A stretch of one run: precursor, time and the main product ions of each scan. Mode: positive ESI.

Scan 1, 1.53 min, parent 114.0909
above 50% of base peak: 114.092. 10-50%: 113.037 113.056 113.092 114.058 114.113. below 10%: 113.153.

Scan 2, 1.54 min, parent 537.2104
above 50% of base peak: 337.105. 10-50%: 225.110 259.095 338.105 366.148. below 10%: 105.032 129.100 147.173 180.991 185.060 207.131 221.086 226.109 242.999 269.066 275.934 277.099 323.143 339.113 367.092 407.059 457.072.

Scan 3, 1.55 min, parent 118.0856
above 50% of base peak: 118.086. 10-50%: 102.007. below 10%: 100.076.

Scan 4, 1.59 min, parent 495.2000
above 50% of base peak: 337.106. 10-50%: 185.081 338.108. below 10%: 127.035 156.100 170.056 176.052 181.093 186.083 201.760 225.111 227.095 231.173 251.123 253.022 262.981 283.147 326.091 335.123 339.219 349.168 415.088.

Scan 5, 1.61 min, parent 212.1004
above 50% of base peak: 149.060. 10-50%: 105.033 106.041 150.062. below 10%: 99.041 107.041 121.064 122.099 125.093 141.053 144.820 150.040 151.077 163.037 165.056 169.119 177.110 184.088 193.118 195.065 195.127 202.086.

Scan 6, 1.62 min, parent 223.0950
above 50% of base peak: 223.095. 10-50%: 83.019 91.055 93.912 95.085 111.086 120.080 125.066 143.817 147.116 161.132 164.069 165.831 166.079 167.072 181.082 196.244 200.973 205.105 207.138 212.102 213.078.

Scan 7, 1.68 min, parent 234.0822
above 50% of base peak: 146.100 217.137 234.082. 10-50%: 95.047 97.061 99.043 101.059 105.030 134.105 145.011 151.072 153.055 177.106 177.932 182.090 184.067 190.133 199.096 199.137 202.993 211.052 215.228.

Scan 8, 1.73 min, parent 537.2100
above 50% of base peak: 337.107. 10-50%: 223.094 225.110 338.110 365.135. below 10%: 143.112 211.029 219.027 237.111 259.028 260.030 267.120 283.036 295.107 312.028 318.097 333.139 337.197 339.126 353.005 360.118 366.141.

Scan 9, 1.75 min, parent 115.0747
above 50% of base peak: 97.064 97.958 115.075. 10-50%: 98.070.

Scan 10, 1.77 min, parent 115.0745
above 50% of base peak: 115.075. 10-50%: 92.858 97.028 97.065. below 10%: 104.030.

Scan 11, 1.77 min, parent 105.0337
above 50% of base peak: 105.031. 10-50%: 75.272.

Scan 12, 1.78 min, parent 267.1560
above 50% of base peak: 93.070 109.903 123.045 128.115 139.113 167.141 168.112 169.051 195.048 202.081 205.159 220.099 233.136 245.030 245.294 248.167 249.162. 10-50%: 109.065 161.152 169.103 209.047 233.093.

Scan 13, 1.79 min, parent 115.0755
above 50% of base peak: 98.066 115.077.

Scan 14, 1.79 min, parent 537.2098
above 50% of base peak: 337.106. 10-50%: 225.109 225.150 338.107 365.135 366.143. below 10%: 198.089 223.095 225.049 226.115 233.066 234.957 279.053 292.045 297.091 311.102 335.189 338.148 339.105 339.145 346.140 365.042.

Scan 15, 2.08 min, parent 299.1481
above 50% of base peak: 283.176 299.148. 10-50%: 104.105 109.063 123.043 128.115 131.043 137.063 139.981 153.060 165.133 167.049 183.103 185.079 195.184 205.156 223.061 225.156 226.093 232.220 240.243 280.153.

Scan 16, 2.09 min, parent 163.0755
above 50% of base peak: 163.077. 10-50%: 91.054 105.034 116.075 117.091 125.046 126.060 129.087 131.996 137.066 139.027 143.005 143.050 145.001 145.061 146.102 152.080 157.010. below 10%: 146.059.

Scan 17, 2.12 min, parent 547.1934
above 50% of base peak: 337.107. 10-50%: 233.078 283.157 285.170 338.107 365.141. below 10%: 187.113 193.052 201.128 232.050 235.091 246.104 252.125 269.158 283.109 295.114 307.116 322.097 343.144 412.064 447.110 545.325.

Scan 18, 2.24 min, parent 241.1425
above 50% of base peak: 207.138 241.140. 10-50%: 86.025 109.064 141.087 143.103 151.113 156.042 161.093 164.076 167.109 179.119 181.085 189.091 189.129 195.062 195.098 205.122 222.088 223.090 223.132 225.150.

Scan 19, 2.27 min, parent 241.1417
above 50% of base peak: 241.143. 10-50%: 99.027 105.032 107.879 111.077 121.099 143.104 150.096 151.091 153.089 161.096 163.071 165.088 171.099 181.086 205.090 207.137 223.098 223.131 225.078 225.108 225.150.

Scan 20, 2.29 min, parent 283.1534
above 50% of base peak: 283.150. 10-50%: 97.106 99.042 114.064 139.071 160.988 165.090 168.107 171.112 177.054 188.093 196.110 203.137 209.106 220.152 223.137 249.145 263.134 265.141 265.162 267.160 275.106.

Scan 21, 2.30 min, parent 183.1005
above 50% of base peak: 153.055 183.100. 10-50%: 83.050 95.084 97.067 101.054 109.063 119.101 121.101 123.080 125.054 136.083 137.094 141.959 147.079 154.982 155.073 159.970 159.996 165.089 167.107 170.061.

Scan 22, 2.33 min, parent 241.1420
above 50% of base peak: 241.143. 10-50%: 99.043 106.037 109.103 115.073 119.088 135.090 136.088 165.093 167.105 179.106 181.087 181.125 183.099 194.119 205.088 205.151 207.143 220.076 223.102 223.135 225.112.

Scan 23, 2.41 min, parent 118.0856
above 50% of base peak: 118.086. 10-50%: 117.064 117.090. below 10%: 118.116.

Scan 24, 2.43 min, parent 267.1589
above 50% of base peak: 267.156. 10-50%: 105.067 109.064 123.081 125.098 137.098 139.074 143.088 159.062 169.119 171.099 175.116 191.070 209.115 227.105 232.137 233.112 249.073 249.111 249.152 258.931 261.076.

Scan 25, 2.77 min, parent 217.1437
above 50% of base peak: 83.052 149.012 157.123 165.093 173.080 181.087 181.126 183.100 189.092 199.099 201.112 217.146. 10-50%: 93.105 123.080 125.057 131.084 135.079 140.114 153.124 154.075 158.073 200.072.

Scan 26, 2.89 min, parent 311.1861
above 50% of base peak: 109.100 135.081 151.039 175.108 219.099 275.164 295.082. 10-50%: 111.095 121.106 141.090 149.097 155.109 157.105 169.046 171.120 177.066 183.105 215.143 233.151 293.216 294.217 309.164.

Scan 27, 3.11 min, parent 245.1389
above 50% of base peak: 245.140. 10-50%: 97.099 101.057 123.078 125.098 153.094 171.101 183.104 189.113 209.159 211.134 226.147 227.128. below 10%: 83.046 127.075 150.097 167.105 182.157 190.122 194.081 198.197 214.088.

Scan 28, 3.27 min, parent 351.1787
above 50% of base peak: 351.177. 10-50%: 147.115 234.126 349.159 349.195. below 10%: 109.102 111.079 123.082 154.097 177.055 179.068 179.101 193.118 197.015 209.087 229.049 230.146 233.160 257.154 295.049 295.148 333.164.

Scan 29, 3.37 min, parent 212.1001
above 50% of base peak: 149.060. 10-50%: 105.034 150.063. below 10%: 106.037.

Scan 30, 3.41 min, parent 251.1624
above 50% of base peak: 251.162. 10-50%: 81.067 91.054 107.083 111.048 119.089 129.070 135.136 144.107 145.103 146.064 147.083 151.052 155.088 175.079 175.119 199.145 204.061 215.108 215.139 222.082 235.186.

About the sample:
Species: Homo sapiens
Acquired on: maXis
Preparation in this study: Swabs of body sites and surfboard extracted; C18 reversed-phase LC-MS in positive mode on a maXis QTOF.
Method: C18 reversed phase, positive mode, maXis
Material: skin swab: Chest
Dataset: Surferbiome Ireland
Accession: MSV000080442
